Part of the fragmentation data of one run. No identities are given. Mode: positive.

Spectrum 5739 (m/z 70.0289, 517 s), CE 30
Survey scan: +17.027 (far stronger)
m/z,height
53.0026,1.8
70.0289,100.0

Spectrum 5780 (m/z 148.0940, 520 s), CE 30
m/z,height
84.0446,100.0
102.0551,33.1
130.0500,26.2

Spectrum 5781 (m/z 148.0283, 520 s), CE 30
m/z,height
84.0446,100.0
102.0551,35.2
130.0501,29.6

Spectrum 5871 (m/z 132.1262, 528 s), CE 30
m/z,height
60.0560,41.7
61.0531,8.4
61.0592,12.0
72.0809,50.3
73.0842,100.0
98.0794,7.1
115.1066,34.5

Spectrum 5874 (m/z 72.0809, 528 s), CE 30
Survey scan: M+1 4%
m/z,height
55.0546,1.1
72.0809,100.0

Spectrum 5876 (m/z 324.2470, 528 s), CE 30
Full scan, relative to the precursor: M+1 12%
m/z,height
60.0560,7.3
72.0809,8.0
114.1027,7.5
131.1293,100.0

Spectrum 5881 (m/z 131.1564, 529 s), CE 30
m/z,height
60.0559,39.1
72.0809,100.0
97.0761,5.5
114.1027,30.8

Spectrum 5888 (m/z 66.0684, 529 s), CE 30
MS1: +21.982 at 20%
m/z,height
55.0296,4.8
55.0546,100.0
56.0499,3.1
60.0560,36.6

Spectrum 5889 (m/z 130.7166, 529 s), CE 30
m/z,height
60.0559,38.2
72.0809,100.0
97.0761,5.5
114.1028,29.8

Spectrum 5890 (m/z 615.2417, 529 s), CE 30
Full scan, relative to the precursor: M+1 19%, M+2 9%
m/z,height
60.0559,8.3
72.0809,11.1
114.1027,8.3
131.1292,100.0

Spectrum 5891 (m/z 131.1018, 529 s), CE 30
m/z,height
60.0560,39.2
72.0809,100.0
97.0762,5.5
114.1028,28.1

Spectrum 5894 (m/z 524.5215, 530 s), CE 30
m/z,height
77.9377,60.3
131.1293,100.0
453.8932,60.2
464.4473,62.1

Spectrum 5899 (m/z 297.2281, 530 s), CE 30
m/z,height
60.0559,6.2
72.0810,6.3
114.1027,5.4
131.1293,100.0

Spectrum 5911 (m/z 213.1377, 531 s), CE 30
m/z,height
95.0496,15.4
141.0013,100.0
142.0032,17.0
158.0274,87.0

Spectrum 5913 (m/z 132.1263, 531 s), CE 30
m/z,height
60.0559,46.3
61.0530,9.8
61.0592,13.0
72.0809,52.5
73.0842,100.0
98.0795,7.6
115.1065,32.6

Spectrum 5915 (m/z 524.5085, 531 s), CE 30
m/z,height
58.8990,9.3
131.1293,100.0
146.1899,10.7
164.9217,15.1
185.1983,9.6
232.7554,11.3
286.9539,11.8
298.3270,10.5

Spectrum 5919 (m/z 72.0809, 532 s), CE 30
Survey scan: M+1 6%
m/z,height
55.0546,1.0
72.0809,100.0

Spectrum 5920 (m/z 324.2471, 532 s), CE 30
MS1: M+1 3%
m/z,height
60.0559,7.8
72.0810,9.3
114.1027,6.7
131.1293,100.0

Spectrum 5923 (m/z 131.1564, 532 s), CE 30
m/z,height
60.0559,38.5
72.0809,100.0
97.0762,5.2
114.1028,29.5

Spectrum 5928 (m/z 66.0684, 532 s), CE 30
m/z,height
55.0295,6.0
55.0546,100.0
60.0559,37.0

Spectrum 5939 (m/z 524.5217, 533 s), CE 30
m/z,height
50.3928,28.5
79.3398,24.1
104.3133,26.8
119.5987,28.6
131.1293,38.5
147.1881,23.8
215.2877,100.0
262.3927,28.9
304.2134,32.8

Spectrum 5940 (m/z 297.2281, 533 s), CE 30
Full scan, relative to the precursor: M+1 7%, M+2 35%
m/z,height
60.0559,7.1
72.0809,6.8
114.1027,6.2
131.1293,100.0

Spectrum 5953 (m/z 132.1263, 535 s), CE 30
m/z,height
60.0560,44.8
61.0530,8.6
61.0593,10.7
72.0810,49.7
73.0843,100.0
98.0799,5.8
115.1065,36.2

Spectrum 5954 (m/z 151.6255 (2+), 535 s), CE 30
m/z,height
58.0655,27.4
59.0733,44.4
60.0810,5.2
74.0602,3.4
84.0809,2.7
114.1278,8.8
128.6229,12.4
151.6257,100.0
216.3594,2.2

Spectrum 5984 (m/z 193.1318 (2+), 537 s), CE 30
m/z,height
58.0655,4.4
59.0733,5.3
60.0811,4.9
70.0653,16.8
71.0494,1.8
112.0871,7.4
112.5791,2.8
124.0759,4.0
127.6019,1.2
135.5818,2.6
142.0863,1.2
149.5975,13.2
150.0989,1.2
152.0710,1.4
170.1283,1.4
171.1367,1.3
172.1211,1.5
175.1192,4.7
184.1264,1.0
193.1317,100.0
201.0983,1.0
214.7110,1.0
226.1660,1.1
228.1708,3.0
229.1296,2.7
229.1544,15.2
270.1567,3.3
326.2083,1.0

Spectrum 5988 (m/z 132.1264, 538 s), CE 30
m/z,height
60.0560,44.3
61.0529,8.8
61.0592,8.9
72.0809,53.7
73.0842,100.0
98.0794,4.3
115.1065,34.8

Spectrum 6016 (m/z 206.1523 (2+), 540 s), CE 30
m/z,height
51.5359,0.9
51.5390,0.7
58.0654,1.8
60.0812,1.0
84.0809,5.2
128.1068,0.8
130.0501,2.5
131.0537,4.7
138.0914,0.6
143.1549,0.9
146.9818,0.6
183.1494,1.1
184.1572,3.1
188.0015,1.8
197.1464,0.5
206.1521,100.0
241.1547,4.5

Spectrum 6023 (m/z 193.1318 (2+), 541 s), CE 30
m/z,height
58.0655,4.9
59.0733,4.5
60.0559,0.9
60.0811,5.1
70.0653,15.5
71.0492,1.4
112.0870,7.2
112.5791,3.6
124.0761,3.7
127.6023,1.1
135.5818,2.6
142.0864,1.2
149.5975,14.4
150.0992,1.1
152.0705,1.0
163.6078,1.1
170.1290,1.7
171.1367,1.8
172.1205,1.3
175.1192,4.7
193.1317,100.0
201.0988,1.2
226.1664,1.2
228.1709,2.8
229.1296,2.1
229.1545,14.0
270.1563,3.7
325.2229,1.0

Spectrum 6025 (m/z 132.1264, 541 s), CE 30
m/z,height
60.0560,43.5
61.0109,3.4
61.0530,9.4
61.0593,10.5
72.0809,53.7
73.0842,100.0
98.0796,7.0
115.0994,4.7
115.1066,34.0

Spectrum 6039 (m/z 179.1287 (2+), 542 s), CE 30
m/z,height
60.0811,5.4
67.0545,13.8
70.0653,8.6
76.0217,5.7
84.0809,100.0
85.0649,22.0
92.0784,10.8
95.0495,3.9
115.0410,3.3
124.0760,4.8
135.5947,3.1
142.0865,7.1
147.6126,47.3
148.1140,4.3
152.0707,22.8
169.0973,9.6
170.1237,5.3
179.1287,67.2
183.1499,6.1
228.1710,64.5
229.1546,47.9
230.1583,3.2
254.1862,4.9
281.1497,4.7
340.2235,25.5

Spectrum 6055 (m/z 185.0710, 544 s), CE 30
m/z,height
60.0811,10.0
61.0844,13.3
86.0966,3.5
87.0998,100.0
125.0000,42.9
126.0034,27.7

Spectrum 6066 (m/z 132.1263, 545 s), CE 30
m/z,height
60.0559,45.6
61.0530,10.2
61.0593,11.0
72.0809,51.0
73.0842,100.0
98.0796,6.2
114.1025,3.1
115.1064,35.6

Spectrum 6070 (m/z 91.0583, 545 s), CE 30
m/z,height
73.0477,7.2
77.8943,0.7
91.0583,100.0

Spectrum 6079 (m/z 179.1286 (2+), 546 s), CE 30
m/z,height
60.0810,6.1
67.0545,16.7
70.0653,8.5
84.0809,100.0
85.0650,20.5
92.0784,11.6
95.0492,3.3
124.0756,3.6
142.0864,6.7
147.6126,44.0
148.1139,3.3
152.0707,22.4
169.0971,7.7
170.1230,4.4
179.1286,64.5
183.1492,6.8
210.1600,3.6
228.1710,61.0
229.1545,46.9
254.1870,3.9
281.1481,4.4
340.2235,24.5

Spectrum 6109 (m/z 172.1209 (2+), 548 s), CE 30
m/z,height
59.0496,3.5
67.0545,20.9
70.0653,13.9
72.0810,10.9
84.0809,84.0
85.0650,18.2
88.0394,3.7
95.0492,4.7
98.0602,10.7
116.0708,4.4
126.0551,36.0
126.1019,7.6
140.6048,56.2
141.1062,5.7
163.1154,3.9
169.1337,100.0
170.1373,5.1
172.1214,53.0
197.1288,20.7
214.1553,52.4
215.1391,31.4
240.1712,5.5
326.2072,24.0

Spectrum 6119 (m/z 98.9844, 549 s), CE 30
m/z,height
98.9843,100.0

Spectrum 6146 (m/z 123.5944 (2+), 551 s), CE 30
m/z,height
57.0340,3.0
58.0655,10.5
59.0733,9.1
60.0811,7.2
67.0544,21.7
78.0627,100.0
78.5646,7.7
84.0810,3.6
85.0651,4.3
92.0783,18.6
95.0492,6.9
97.0525,8.2
99.0919,3.7
100.0758,3.5
117.1024,62.1
123.5944,14.9
143.1179,8.6
155.1179,18.2
183.1495,58.9
184.1530,4.7
201.1606,3.2
229.1550,77.3
230.1585,9.9

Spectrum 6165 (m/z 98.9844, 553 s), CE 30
m/z,height
98.9843,100.0
99.0554,0.8

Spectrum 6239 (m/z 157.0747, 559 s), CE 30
m/z,height
96.0638,5.9
110.0715,24.8
111.0751,100.0

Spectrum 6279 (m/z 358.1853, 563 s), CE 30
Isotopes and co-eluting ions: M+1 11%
m/z,height
86.0965,3.1
175.1192,7.5
184.0735,100.0

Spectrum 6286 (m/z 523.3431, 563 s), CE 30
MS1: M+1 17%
m/z,height
175.1192,100.0

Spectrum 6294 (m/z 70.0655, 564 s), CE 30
m/z,height
68.0496,1.7
70.0653,100.0

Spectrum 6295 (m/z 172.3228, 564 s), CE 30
m/z,height
71.6484,98.1
72.7219,100.0
148.4988,98.6
152.0421,99.8

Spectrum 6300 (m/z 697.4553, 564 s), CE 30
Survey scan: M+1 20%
m/z,height
175.1191,100.0
349.2310,18.9

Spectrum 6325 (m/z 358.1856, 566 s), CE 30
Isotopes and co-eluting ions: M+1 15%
m/z,height
86.0965,3.5
175.1192,7.0
184.0735,100.0

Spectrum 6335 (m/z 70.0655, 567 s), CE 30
m/z,height
68.0497,1.6
70.0653,100.0

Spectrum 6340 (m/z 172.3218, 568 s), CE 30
m/z,height
137.0446,100.0
145.0728,92.1
152.9657,95.3

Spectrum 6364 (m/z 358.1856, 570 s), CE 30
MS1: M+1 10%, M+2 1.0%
m/z,height
175.1192,7.5
184.0735,100.0

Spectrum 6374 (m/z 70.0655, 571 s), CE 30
m/z,height
68.0497,1.9
70.0653,100.0

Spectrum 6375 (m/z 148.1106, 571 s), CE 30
m/z,height
84.0445,3.1
84.0809,31.8
85.0842,100.0
131.0901,47.0

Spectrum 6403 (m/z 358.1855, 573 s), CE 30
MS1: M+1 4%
m/z,height
175.1192,7.5
184.0736,100.0

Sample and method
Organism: Arabidopsis thaliana
Acquired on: Thermo Q Exactive HF hybrid Orbitrap
This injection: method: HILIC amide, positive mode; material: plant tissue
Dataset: Arabidopsis Nit1 knockout metabolomics
Accession: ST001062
